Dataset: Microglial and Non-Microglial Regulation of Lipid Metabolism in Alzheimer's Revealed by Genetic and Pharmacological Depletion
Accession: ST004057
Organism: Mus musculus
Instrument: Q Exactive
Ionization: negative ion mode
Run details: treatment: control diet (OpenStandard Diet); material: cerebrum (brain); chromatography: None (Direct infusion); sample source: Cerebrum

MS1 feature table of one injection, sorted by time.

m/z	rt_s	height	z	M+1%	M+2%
751.435	191	2.5e4	-	-	-
822.539	191	2.5e4	-	-	-
913.528	191	2.4e4	-	-	-
859.470	191	2.3e4	-	-	-
944.541	191	2.2e4	-	-	-
850.569	191	2.0e4	-	-	-
693.577	191	2.0e4	-	-	-
893.618	191	1.8e4	-	-	-
600.954	191	4.0e4	-	-	-
568.450	191	2.5e4	-	-	-
771.977	191	2.4e4	-	-	-
785.488	192	3.1e4	-	-	-
677.447	192	2.3e4	-	-	-
951.423	192	2.0e4	-	-	-
606.945	192	1.8e4	-	-	-
818.952	192	1.7e4	-	-	-
835.584	192	2.5e4	-	-	-
758.469	192	2.4e4	-	-	-
560.959	192	1.9e4	-	-	-
880.608	192	1.8e4	-	-	-
780.527	193	3.7e4	-	-	-
758.531	193	2.6e4	-	-	-
714.497	193	2.4e4	-	-	-
788.438	193	2.1e4	-	-	-
772.484	193	7.1e4	-	-	-
620.919	193	6.5e4	-	-	-
725.993	193	5.7e4	-	-	-
826.431	193	5.4e4	-	-	-
784.484	193	4.8e4	-	-	-
726.438	193	4.8e4	-	-	-
710.467	193	4.6e4	-	-	-
708.935	193	4.3e4	-	-	-
906.924	193	4.3e4	-	-	-
759.477	193	4.2e4	-	-	-
722.950	193	4.1e4	-	-	-
851.429	193	4.1e4	-	-	-
740.008	193	4.1e4	-	-	-
876.585	193	3.7e4	-	-	-
722.468	193	3.7e4	-	-	-
622.956	193	3.5e4	-	-	-
681.958	193	3.3e4	-	-	-
783.931	193	3.2e4	-	-	-
607.952	193	3.2e4	-	-	-
556.965	193	3.1e4	-	-	-
632.949	193	3.1e4	-	-	-
652.449	193	3.0e4	-	-	-
795.515	193	2.9e4	-	-	-
684.539	193	2.9e4	-	-	-
976.421	193	2.8e4	-	-	-
937.938	193	2.8e4	-	-	-
943.425	193	2.7e4	-	-	-
868.430	193	2.6e4	-	-	-
660.386	193	2.6e4	-	-	-
974.930	193	2.5e4	-	-	-
604.324	193	2.5e4	-	-	-
752.847	193	2.5e4	-	-	-
649.951	193	2.5e4	-	-	-
702.963	193	2.5e4	-	-	-
959.420	193	2.4e4	2	95	-
942.421	193	2.3e4	-	-	-
830.590	193	2.1e4	-	-	-
604.965	193	2.0e4	-	-	-
728.009	196	7.3e4	-	-	-
744.951	196	2.7e4	-	-	-
886.938	196	2.7e4	-	-	-
658.943	196	2.1e4	-	-	-
719.465	196	1.9e4	-	-	-
712.986	196	3.4e4	-	-	-
701.439	196	2.7e4	-	-	-
746.971	196	2.4e4	-	-	-
752.006	196	2.1e4	-	-	-
822.944	197	2.3e4	-	-	-
644.958	197	2.3e4	-	-	-
699.948	197	2.2e4	-	-	-
916.921	197	2.1e4	-	-	-
582.953	197	1.9e4	-	-	-
591.182	197	1.9e4	-	-	-
710.970	197	3.1e4	-	-	-
820.947	197	2.7e4	-	-	-
884.928	197	2.5e4	-	-	-
966.917	198	2.2e4	-	-	-
758.386	199	3.3e4	-	-	-
917.486	199	3.0e4	-	-	-
872.939	199	2.8e4	-	-	-
760.468	199	2.6e4	-	-	-
850.548	199	2.5e4	-	-	-
604.324	199	2.4e4	-	-	-
729.455	199	2.3e4	-	-	-
871.947	199	2.2e4	-	-	-
838.539	199	2.2e4	-	-	-
646.360	199	2.1e4	-	-	-
752.959	199	1.8e4	-	-	-
865.570	199	1.8e4	-	-	-
774.526	199	1.8e4	-	-	-
670.957	199	2.3e4	-	-	-
746.468	199	2.3e4	-	-	-
758.531	200	2.1e4	-	-	-
699.494	201	6.7e4	-	-	-
772.484	201	6.6e4	2	74	-
728.558	201	6.4e4	1	52	-
620.919	201	6.3e4	-	-	-
842.588	201	5.7e4	-	-	-
723.978	201	5.6e4	-	-	-
716.521	201	5.3e4	-	-	-
744.552	201	5.2e4	-	-	-
712.483	201	5.1e4	-	-	-
892.616	201	5.0e4	1	55	-
759.977	201	4.9e4	-	-	-
778.573	201	4.7e4	-	-	-
776.559	201	4.3e4	-	-	-
887.608	201	4.3e4	-	-	-
834.485	201	4.2e4	-	-	-
722.511	201	4.1e4	-	-	-
876.621	201	4.0e4	-	-	-
834.568	201	4.0e4	-	-	-
787.938	201	4.0e4	2	59	-
754.573	201	3.6e4	-	-	-
781.531	201	3.5e4	-	-	-
711.978	201	3.4e4	-	-	-
765.524	201	3.2e4	-	-	-
941.802	201	3.0e4	-	-	-
991.914	201	3.0e4	-	-	-
891.922	201	2.7e4	-	-	-
706.955	201	2.4e4	-	-	-
647.463	201	2.2e4	-	-	-
976.782	201	2.2e4	-	-	-
908.921	202	7.1e4	-	-	-
575.945	202	7.0e4	-	-	-
808.928	202	6.7e4	-	-	-
925.922	202	6.6e4	-	-	-
793.435	202	6.5e4	-	-	-
784.484	202	5.1e4	-	-	-
593.952	202	4.8e4	-	-	-
833.928	202	4.8e4	-	-	-
749.530	202	4.0e4	-	-	-
780.527	202	3.1e4	-	-	-
676.440	202	3.0e4	-	-	-
618.951	202	2.8e4	-	-	-
795.442	202	2.6e4	-	-	-
859.428	202	2.5e4	-	-	-
722.451	202	2.4e4	2	107	-
686.855	202	2.3e4	-	-	-
976.421	202	2.3e4	-	-	-
702.963	202	2.1e4	-	-	-
728.903	202	1.9e4	-	-	-
690.386	202	1.8e4	-	-	-
668.444	202	4.3e4	-	-	-
774.496	202	4.0e4	-	-	-
941.917	202	3.9e4	-	-	-
993.925	202	3.1e4	-	-	-
722.467	202	2.8e4	-	-	-
714.497	202	2.7e4	-	-	-
865.983	202	2.5e4	-	-	-
818.952	202	2.4e4	-	-	-
623.295	202	2.3e4	-	-	-
966.849	202	2.3e4	-	-	-
822.540	202	2.2e4	-	-	-
771.978	202	2.1e4	-	-	-
641.949	202	2.1e4	-	-	-
971.940	202	2.0e4	-	-	-
610.280	202	2.0e4	-	-	-
758.968	202	1.9e4	2	117	-
843.432	203	3.4e4	-	-	-
658.948	203	3.0e4	-	-	-
608.950	203	2.8e4	-	-	-
864.983	203	2.8e4	-	-	-
677.447	203	2.5e4	-	-	-
572.959	203	2.1e4	-	-	-
560.959	203	1.9e4	-	-	-
834.947	203	1.8e4	-	-	-
552.455	203	2.7e4	-	-	-
740.008	203	2.7e4	-	-	-
558.953	203	2.5e4	-	-	-
723.476	206	5.4e4	-	-	-
909.423	206	3.5e4	-	-	-
801.433	206	2.8e4	-	-	-
781.532	206	2.7e4	-	-	-
959.420	206	2.5e4	-	-	-
765.524	206	2.3e4	-	-	-
659.548	206	2.3e4	-	-	-
711.475	206	2.2e4	-	-	-
644.958	206	2.2e4	-	-	-
796.985	206	2.2e4	-	-	-
733.413	206	2.0e4	-	-	-
867.929	206	7.2e4	-	-	-
760.440	206	4.3e4	-	-	-
926.424	206	3.1e4	-	-	-
626.444	206	2.8e4	-	-	-
758.531	206	2.7e4	-	-	-
553.278	206	2.5e4	-	-	-
700.498	206	2.3e4	-	-	-
812.442	206	2.1e4	-	-	-
760.468	206	1.9e4	-	-	-
703.192	206	1.9e4	-	-	-
715.942	206	1.8e4	-	-	-
794.568	207	2.8e4	-	-	-
600.954	207	3.8e4	-	-	-
741.941	207	2.4e4	-	-	-
632.949	207	2.3e4	-	-	-
924.933	207	1.9e4	-	-	-
